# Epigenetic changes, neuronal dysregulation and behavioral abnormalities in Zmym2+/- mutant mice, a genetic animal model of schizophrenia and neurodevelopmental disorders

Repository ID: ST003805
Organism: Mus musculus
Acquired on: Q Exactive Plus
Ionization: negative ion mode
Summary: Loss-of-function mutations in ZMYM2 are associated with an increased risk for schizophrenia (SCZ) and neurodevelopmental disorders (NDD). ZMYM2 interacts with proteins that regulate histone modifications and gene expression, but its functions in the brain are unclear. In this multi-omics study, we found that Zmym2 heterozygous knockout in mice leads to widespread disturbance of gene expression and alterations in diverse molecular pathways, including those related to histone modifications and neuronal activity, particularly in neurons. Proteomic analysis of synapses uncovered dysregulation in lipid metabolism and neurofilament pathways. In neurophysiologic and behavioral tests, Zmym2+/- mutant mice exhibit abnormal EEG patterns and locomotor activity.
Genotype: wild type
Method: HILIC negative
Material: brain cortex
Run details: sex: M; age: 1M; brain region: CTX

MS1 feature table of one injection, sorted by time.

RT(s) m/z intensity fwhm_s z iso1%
353 124.999 3.2e5 2 - -
353 73.030 2.5e5 5 - -
354 186.974 4.1e5 80 - -
354 129.019 1.5e5 3 1 7
354 167.997 1.4e5 5 - -
354 151.985 1.2e5 5 - -
354 120.013 4.4e5 5 1 5
354 239.017 3.7e5 5 1 7
354 97.988 1.8e5 2 - -
354 98.972 3.8e5 4 - -
355 260.999 1.9e5 4 - -
355 124.999 3.1e5 1 - -
356 94.981 1.1e6 2 - -
356 122.976 4.5e5 4 - -
356 123.992 3.9e5 3 - -
357 94.981 1.1e6 2 - -
357 124.999 3.0e5 2 - -
357 123.992 3.6e5 2 - -
357 97.988 1.5e5 4 - -
357 129.019 1.4e5 3 - -
358 71.014 2.9e5 29 - -
358 94.981 1.2e6 3 - -
358 73.029 2.4e5 1 - -
359 124.999 2.9e5 2 - -
359 168.963 2.2e5 79 - -
359 76.970 1.4e6 5 - -
359 71.014 3.0e5 1 - -
360 73.030 2.6e5 2 - -
360 122.976 4.2e5 3 - -
361 122.985 1.8e5 3 - -
361 129.019 1.6e5 2 - -
361 78.959 8.7e5 3 - -
361 142.999 5.9e5 1 - -
362 123.992 3.4e5 9 - -
362 122.985 2.4e5 1 - -
362 73.030 2.3e5 2 1 8
362 97.988 1.5e5 2 - -
362 94.981 1.2e6 2 - -
362 96.976 3.1e5 1 - -
363 78.959 1.1e6 1 1 1
363 97.988 1.5e5 1 - -
363 73.030 2.5e5 2 - -
363 78.959 1.1e6 1 - -
363 142.999 6.2e5 3 - -
363 122.976 4.7e5 5 - -
363 135.030 4.1e5 31 - -
363 124.999 3.0e5 1 - -
364 242.080 8.9e5 11 1 9
364 129.019 1.7e5 9 1 9
364 71.014 4.5e5 2 - -
365 99.009 3.9e5 26 - -
365 132.030 1.8e5 9 - -
365 78.959 9.9e5 2 - -
365 115.004 2.7e5 10 - -
365 98.972 2.3e5 6 - -
365 193.054 1.3e5 78 - -
366 122.985 1.9e5 1 - -
367 124.999 2.8e5 3 - -
368 122.985 1.5e5 5 - -
368 73.030 2.6e5 4 - -
368 71.014 4.5e5 4 - -
368 122.976 4.1e5 3 - -
368 97.988 1.4e5 4 - -
369 89.024 1.2e6 7 - -
369 96.976 2.8e5 5 - -
369 123.991 2.9e5 1 - -
369 98.972 1.8e5 16 - -
370 124.999 3.0e5 3 - -
371 112.052 4.4e5 19 - -
371 296.038 1.4e5 5 - -
371 94.981 1.2e6 5 - -
371 122.976 4.1e5 3 - -
371 108.996 2.8e5 3 - -
372 142.999 4.6e5 4 - -
372 123.992 3.3e5 3 - -
372 124.999 2.7e5 2 - -
372 97.988 1.4e5 3 - -
373 156.944 4.6e5 75 - -
374 449.292 1.2e5 82 - -
374 122.976 4.4e5 2 - -
374 124.999 2.5e5 2 - -
374 174.962 1.3e5 67 - -
374 123.992 3.0e5 2 - -
374 130.087 2.2e5 12 - -
375 71.014 4.1e5 2 - -
375 73.030 2.6e5 5 - -
376 407.282 4.3e5 83 - -
376 142.999 4.1e5 1 - -
376 123.992 2.9e5 4 - -
377 76.970 1.4e6 3 - -
377 232.925 1.2e6 66 - -
377 233.925 1.9e5 62 - -
377 234.922 1.4e5 54 - -
377 122.976 4.5e5 4 - -
377 142.999 4.3e5 1 - -
377 292.892 3.4e5 57 - -
377 135.030 3.2e5 20 - -
378 142.999 4.3e5 2 - -
378 97.988 1.4e5 16 - -
379 124.999 2.5e5 3 - -
379 73.030 2.8e5 4 - -
380 96.976 2.7e5 14 - -
380 142.999 4.5e5 2 - -
380 115.004 3.4e5 15 - -
380 123.992 2.9e5 2 - -
380 124.999 2.7e5 2 1 6
380 229.083 1.5e5 6 - -
381 173.958 8.7e5 57 - -
381 155.947 7.5e5 72 - -
381 174.955 5.6e5 74 - -
381 433.297 4.8e5 169 - -
381 122.976 4.8e5 5 - -
382 94.981 1.2e6 7 - -
382 142.999 4.2e5 1 - -
383 130.051 2.3e5 1 - -
383 241.060 2.2e5 6 1 9
383 76.970 1.5e6 2 - -
383 88.040 2.7e5 5 - -
383 94.981 1.3e6 4 - -
383 71.014 5.7e5 7 - -
383 78.959 3.1e5 5 - -
383 73.030 2.9e5 3 - -
384 243.160 1.3e5 8 - -
384 115.004 5.1e5 3 - -
384 89.024 1.3e6 15 - -
385 130.087 2.3e5 9 - -
385 114.020 4.8e5 2 - -
385 122.976 4.0e5 4 - -
385 88.040 1.4e6 2 - -
385 73.030 3.0e5 2 - -
385 98.972 1.6e5 2 - -
386 78.959 1.3e6 2 - -
386 130.087 2.1e5 4 - -
386 123.992 2.7e5 2 - -
386 205.072 2.1e5 7 1 13
386 76.970 1.5e6 3 - -
386 203.068 1.9e5 5 - -
386 202.072 2.6e5 4 - -
386 124.999 2.4e5 3 - -
387 112.040 5.4e5 2 - -
387 94.981 1.1e6 6 - -
387 96.993 1.5e5 2 - -
387 259.018 1.3e5 4 - -
388 128.035 1.1e6 2 - -
388 73.030 2.9e5 1 - -
388 295.967 1.4e5 5 1 13
388 144.067 7.3e5 5 - -
388 170.046 6.3e5 4 1 8
388 132.030 4.5e5 2 - -
388 174.034 3.4e5 2 - -
388 131.054 1.0e6 2 - -
389 128.035 9.8e5 2 1 6
389 102.056 3.9e5 7 - -
389 71.014 1.4e6 5 - -
389 222.015 2.9e5 5 - -
389 146.046 1.4e5 5 - -
389 261.073 1.3e5 4 - -
389 96.993 5.0e5 2 - -
389 231.062 2.2e5 5 - -
389 303.013 1.9e5 4 - -
390 132.030 8.9e5 1 - -
390 130.055 1.9e5 2 - -
390 130.044 1.6e5 2 - -
390 174.023 1.3e5 3 - -
390 76.970 1.2e6 3 - -
390 217.989 1.1e6 6 - -
390 318.987 2.1e5 5 - -
390 237.989 1.6e5 5 - -
390 174.064 1.5e5 4 - -
391 96.993 9.0e5 1 - -
391 123.991 2.9e5 4 - -
391 131.048 1.8e5 3 - -
391 187.098 3.4e5 8 - -
391 130.045 3.3e5 3 - -
391 337.042 2.0e5 4 - -
392 163.986 1.8e5 10 - -
392 189.052 1.2e5 5 - -
392 114.999 1.4e5 1 - -
392 174.008 1.3e5 2 - -
393 173.969 1.8e5 2 - -
393 114.015 2.1e5 4 - -
393 434.300 1.4e5 1 - -
393 174.028 4.5e5 6 - -
393 174.055 3.1e5 4 - -
393 130.087 2.6e5 12 - -
393 173.484 1.5e5 6 - -
393 173.082 1.2e5 6 - -
394 157.034 1.2e6 7 - -
394 196.023 6.4e5 7 - -
394 272.009 2.2e5 5 - -
394 86.061 1.3e5 2 - -
395 133.034 2.0e5 3 - -
395 89.037 1.9e5 4 - -
395 99.045 5.6e5 7 - -
395 174.267 4.3e5 6 - -
395 73.112 1.6e5 7 - -
395 86.025 1.6e5 5 - -
395 175.038 1.1e6 7 1 10
395 371.071 1.1e6 6 1 26
395 131.048 3.2e5 6 - -
395 162.049 1.2e5 7 - -
395 387.045 1.5e6 4 1 14
395 70.030 1.3e6 6 - -
395 174.262 1.2e6 7 - -
395 72.009 4.3e5 6 - -
395 73.112 1.6e5 6 - -
396 409.027 2.6e5 5 - -
396 158.034 1.8e5 4 - -
396 101.061 1.3e5 4 - -
396 84.046 1.2e5 7 - -
396 76.970 1.2e6 4 - -
396 94.981 1.1e6 4 - -
396 129.019 8.4e5 1 - -
396 425.001 3.6e5 3 - -
396 613.142 2.1e5 4 - -
396 449.292 1.5e5 18 - -
397 99.045 6.0e5 2 - -
397 211.997 5.7e5 5 - -
397 163.986 1.8e5 7 - -
397 446.983 1.7e5 6 - -
397 294.000 2.6e5 7 - -
397 130.057 3.3e5 2 - -
397 309.974 3.2e5 4 - -
397 145.051 2.0e5 6 - -
397 462.957 1.6e5 3 - -
397 123.991 2.6e5 4 - -
398 73.029 6.3e5 2 - -
398 122.976 1.6e5 1 - -
398 186.041 1.5e5 3 - -
398 511.328 1.7e5 36 - -
398 89.024 1.3e6 13 - -
398 101.024 8.7e5 2 - -
398 87.045 3.1e5 4 - -
399 103.040 1.1e6 2 - -
399 85.030 1.0e6 2 - -
399 130.023 4.8e5 2 - -
399 390.255 1.4e5 83 - -
399 98.972 1.2e5 10 - -
399 99.009 3.0e5 1 - -
399 76.970 1.3e6 3 - -
399 73.029 1.3e6 1 - -
399 131.035 4.0e5 3 - -
399 168.963 1.5e5 6 - -
399 75.009 1.2e5 4 - -
400 103.040 1.4e6 1 - -
400 85.030 1.3e6 2 1 5
400 105.019 1.9e5 7 - -
400 89.024 1.5e6 1 - -
400 101.024 1.0e6 2 1 5
400 122.976 3.2e5 2 - -
400 142.999 2.7e5 2 - -
400 173.009 1.1e6 5 1 6
400 124.999 2.6e5 7 - -
400 177.040 2.1e5 7 - -
401 97.988 1.3e5 19 - -
401 141.017 1.1e6 5 - -
401 101.024 8.4e5 2 - -
401 99.009 5.8e5 2 - -
401 142.999 2.7e5 3 - -
401 76.970 1.4e6 2 - -
401 72.993 6.2e5 2 - -
402 99.009 6.4e5 1 1 5
402 210.992 1.2e5 5 - -
402 75.009 2.6e5 4 - -
403 76.970 1.3e6 1 - -
404 72.993 1.5e6 2 - -
404 136.033 1.4e5 7 - -
404 244.971 1.5e5 6 - -
405 172.986 5.2e5 6 1 6
405 115.000 4.9e5 5 - -
405 115.008 3.1e5 6 - -
405 135.019 1.0e6 3 1 5
405 606.075 4.8e5 6 1 21
405 76.970 1.3e6 5 - -
405 78.959 4.8e5 7 - -
406 112.052 5.2e5 45 - -
406 130.087 2.5e5 20 - -
406 289.018 1.6e5 2 - -
407 87.009 3.6e5 7 - -
407 170.970 2.8e5 4 - -
407 268.947 3.0e5 3 - -
407 72.017 2.3e5 6 - -
407 90.028 2.2e5 7 - -
409 118.993 9.5e5 1 - -
409 162.983 1.7e5 3 - -
409 76.970 1.5e6 5 - -
409 147.030 8.3e5 5 1 5
409 123.991 2.7e5 1 - -
409 122.976 2.2e5 2 - -
410 300.049 4.1e5 6 1 10
410 124.999 2.5e5 8 1 8
411 142.999 3.0e5 3 - -
411 94.981 1.2e6 14 - -
412 124.999 2.2e5 1 - -
412 123.992 2.2e5 2 - -
413 96.976 2.3e5 4 - -
413 124.999 2.1e5 2 - -
413 118.993 7.2e5 1 - -
413 162.983 1.3e5 2 - -
415 122.976 4.8e5 6 - -
415 103.004 4.0e5 7 - -
415 142.999 2.9e5 3 - -
415 124.999 2.3e5 3 - -
415 179.056 1.3e5 1 - -
416 94.981 1.3e6 17 - -
416 73.030 7.8e5 14 - -
417 124.999 2.3e5 2 - -
417 122.976 4.6e5 3 - -
417 118.993 1.1e6 2 1 2
417 162.983 2.3e5 2 - -
418 89.024 1.3e6 9 - -
419 139.015 1.1e6 60 - -
419 425.081 8.6e5 5 1 16
419 463.037 2.1e5 4 1 18
419 114.980 1.5e5 24 - -
419 71.014 5.7e5 4 - -
419 96.970 1.6e5 2 - -
419 129.019 1.2e5 2 - -
420 96.976 2.3e5 6 - -
420 293.176 1.6e5 68 - -
420 142.999 3.1e5 3 - -
420 141.017 1.0e6 2 - -
420 123.992 2.5e5 8 1 6
421 96.970 3.5e5 2 - -
421 71.014 5.4e5 1 - -
421 122.976 5.2e5 3 - -
422 71.014 4.9e5 1 - -
422 78.959 3.4e5 2 - -
422 96.970 7.6e5 2 - -
423 123.992 2.4e5 11 - -
424 76.970 1.2e6 3 - -
424 96.970 1.1e6 1 - -
424 115.004 7.2e5 3 - -
424 122.976 5.6e5 4 - -
424 127.077 1.6e5 2 - -
425 231.028 1.8e5 5 - -
425 229.012 9.2e5 10 - -
425 141.017 1.1e6 3 - -
425 130.087 2.1e5 7 - -
426 141.017 9.6e5 1 - -
426 71.014 4.4e5 9 - -
426 127.077 3.2e5 2 1 13
427 300.049 4.0e5 5 - -
427 171.007 3.6e5 5 1 5
427 76.970 1.2e6 2 - -
427 313.045 1.4e5 5 - -
427 89.024 1.4e6 40 - -
427 319.044 3.4e5 7 - -
427 171.067 3.2e5 7 1 10
427 101.024 2.3e5 6 - -
428 275.089 6.3e5 5 1 11
428 101.024 2.6e5 6 - -
428 232.903 1.4e5 6 - -
429 110.985 4.5e5 2 - -
429 124.999 2.3e5 3 - -
429 130.087 2.0e5 1 - -
429 206.947 1.9e5 6 - -
429 76.970 1.2e6 3 - -
429 168.991 3.3e5 11 1 5
430 289.033 8.0e5 7 1 9
430 211.002 2.2e5 4 1 9
430 122.976 5.4e5 4 - -
431 130.087 1.8e5 2 - -
431 99.009 2.2e5 41 - -
431 98.956 1.2e5 2 - -
432 142.999 3.3e5 9 - -
432 232.893 1.3e5 5 - -
432 173.009 1.1e6 45 - -
432 115.004 7.1e5 8 - -
432 98.956 1.8e5 3 - -
433 208.963 3.0e5 6 1 4
433 124.999 1.7e5 1 - -
433 130.999 1.4e5 4 - -
433 188.963 6.8e5 5 - -
433 266.940 1.5e5 5 - -
434 122.976 4.6e5 1 - -
434 115.004 6.4e5 2 - -
434 130.087 2.0e5 4 - -
434 180.982 1.2e5 5 - -
434 87.009 1.8e5 5 - -
435 138.980 3.0e5 14 - -
435 199.002 6.8e5 6 1 5
435 121.030 1.8e5 11 - -
435 176.936 2.6e5 6 - -
435 73.030 4.0e5 2 - -
436 260.026 4.6e5 11 1 29
436 123.992 2.0e5 5 - -
436 236.958 2.0e5 6 1 10
436 357.000 1.3e5 16 - -
436 141.017 8.6e5 2 - -
437 94.981 1.2e6 9 - -
437 96.976 1.8e5 3 - -
437 122.976 5.5e5 4 - -
437 133.014 4.5e5 8 - -
437 73.030 3.9e5 3 - -
437 105.019 2.6e5 66 - -
438 141.017 9.6e5 3 - -
438 158.989 2.7e5 62 1 5
438 124.999 2.3e5 4 - -
439 94.981 1.1e6 1 - -
